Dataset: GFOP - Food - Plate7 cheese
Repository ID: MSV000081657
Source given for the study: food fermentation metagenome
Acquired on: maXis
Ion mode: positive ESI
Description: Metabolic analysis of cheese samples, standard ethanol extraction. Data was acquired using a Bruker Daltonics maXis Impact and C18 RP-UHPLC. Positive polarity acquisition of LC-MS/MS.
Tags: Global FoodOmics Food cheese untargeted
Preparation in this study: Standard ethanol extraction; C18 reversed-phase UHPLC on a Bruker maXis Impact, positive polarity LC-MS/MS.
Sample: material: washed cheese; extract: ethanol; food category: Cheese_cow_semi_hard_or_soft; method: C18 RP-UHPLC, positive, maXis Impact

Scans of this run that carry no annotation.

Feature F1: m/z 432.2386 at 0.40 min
mass_to_charge 188.058, intensity 107; mass_to_charge 206.069, intensity 203; mass_to_charge 207.054, intensity 203; mass_to_charge 224.080, intensity 528; mass_to_charge 242.091, intensity 98; mass_to_charge 301.144, intensity 114; mass_to_charge 302.128, intensity 114; mass_to_charge 319.154, intensity 999; mass_to_charge 320.155, intensity 151; mass_to_charge 337.163, intensity 695

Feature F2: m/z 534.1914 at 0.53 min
mass_to_charge 166.085, intensity 135; mass_to_charge 178.055, intensity 129; mass_to_charge 196.060, intensity 119; mass_to_charge 204.031, intensity 94; mass_to_charge 222.042, intensity 528; mass_to_charge 240.053, intensity 999; mass_to_charge 241.055, intensity 135; mass_to_charge 369.111, intensity 927; mass_to_charge 370.113, intensity 226; mass_to_charge 387.122, intensity 481

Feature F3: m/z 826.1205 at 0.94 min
mass_to_charge 188.070, intensity 268; mass_to_charge 205.097, intensity 171; mass_to_charge 622.028, intensity 999; mass_to_charge 623.034, intensity 161

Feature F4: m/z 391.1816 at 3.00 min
mass_to_charge 86.098, intensity 130; mass_to_charge 128.105, intensity 129; mass_to_charge 179.061, intensity 118; mass_to_charge 218.076, intensity 999; mass_to_charge 219.083, intensity 64; mass_to_charge 234.088, intensity 68; mass_to_charge 236.086, intensity 70; mass_to_charge 275.115, intensity 62; mass_to_charge 371.180, intensity 267; mass_to_charge 372.175, intensity 44

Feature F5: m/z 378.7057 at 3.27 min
mass_to_charge 129.103, intensity 121; mass_to_charge 172.085, intensity 133; mass_to_charge 198.068, intensity 57; mass_to_charge 200.083, intensity 55; mass_to_charge 216.078, intensity 113; mass_to_charge 243.087, intensity 999; mass_to_charge 244.089, intensity 272; mass_to_charge 359.132, intensity 48; mass_to_charge 377.147, intensity 369

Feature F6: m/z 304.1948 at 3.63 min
mass_to_charge 70.065, intensity 208; mass_to_charge 116.069, intensity 84; mass_to_charge 169.133, intensity 999; mass_to_charge 170.135, intensity 85; mass_to_charge 197.129, intensity 645; mass_to_charge 198.132, intensity 120; mass_to_charge 240.174, intensity 82; mass_to_charge 286.180, intensity 98; mass_to_charge 296.199, intensity 221; mass_to_charge 304.192, intensity 226

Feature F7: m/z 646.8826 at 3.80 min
mass_to_charge 147.076, intensity 153; mass_to_charge 173.126, intensity 120; mass_to_charge 201.122, intensity 96; mass_to_charge 204.101, intensity 58; mass_to_charge 226.154, intensity 119; mass_to_charge 227.102, intensity 85; mass_to_charge 244.130, intensity 999; mass_to_charge 245.133, intensity 107; mass_to_charge 368.123, intensity 54; mass_to_charge 634.427, intensity 86

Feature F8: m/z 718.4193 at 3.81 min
mass_to_charge 147.077, intensity 121; mass_to_charge 169.132, intensity 305; mass_to_charge 185.164, intensity 176; mass_to_charge 197.128, intensity 147; mass_to_charge 244.130, intensity 999; mass_to_charge 245.128, intensity 144; mass_to_charge 341.180, intensity 553; mass_to_charge 504.246, intensity 137; mass_to_charge 514.280, intensity 181; mass_to_charge 612.343, intensity 151

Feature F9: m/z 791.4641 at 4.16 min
mass_to_charge 147.077, intensity 112; mass_to_charge 159.112, intensity 72; mass_to_charge 187.108, intensity 95; mass_to_charge 244.129, intensity 999; mass_to_charge 245.132, intensity 136; mass_to_charge 300.189, intensity 43; mass_to_charge 369.213, intensity 59; mass_to_charge 387.225, intensity 41; mass_to_charge 440.252, intensity 78

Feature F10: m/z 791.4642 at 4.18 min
mass_to_charge 147.076, intensity 121; mass_to_charge 159.113, intensity 76; mass_to_charge 187.106, intensity 103; mass_to_charge 244.128, intensity 999; mass_to_charge 245.131, intensity 116; mass_to_charge 300.191, intensity 64; mass_to_charge 369.214, intensity 56; mass_to_charge 387.224, intensity 51; mass_to_charge 440.251, intensity 72

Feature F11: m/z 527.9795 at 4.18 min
mass_to_charge 127.086, intensity 217; mass_to_charge 147.076, intensity 125; mass_to_charge 155.080, intensity 332; mass_to_charge 159.113, intensity 198; mass_to_charge 173.125, intensity 62; mass_to_charge 229.153, intensity 999; mass_to_charge 244.128, intensity 299; mass_to_charge 245.134, intensity 74; mass_to_charge 274.154, intensity 64; mass_to_charge 302.147, intensity 89

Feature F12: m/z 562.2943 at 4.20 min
mass_to_charge 70.067, intensity 133; mass_to_charge 120.081, intensity 245; mass_to_charge 129.102, intensity 144; mass_to_charge 181.097, intensity 127; mass_to_charge 197.128, intensity 110; mass_to_charge 226.154, intensity 310; mass_to_charge 263.139, intensity 999; mass_to_charge 264.142, intensity 139; mass_to_charge 373.221, intensity 105; mass_to_charge 536.287, intensity 224
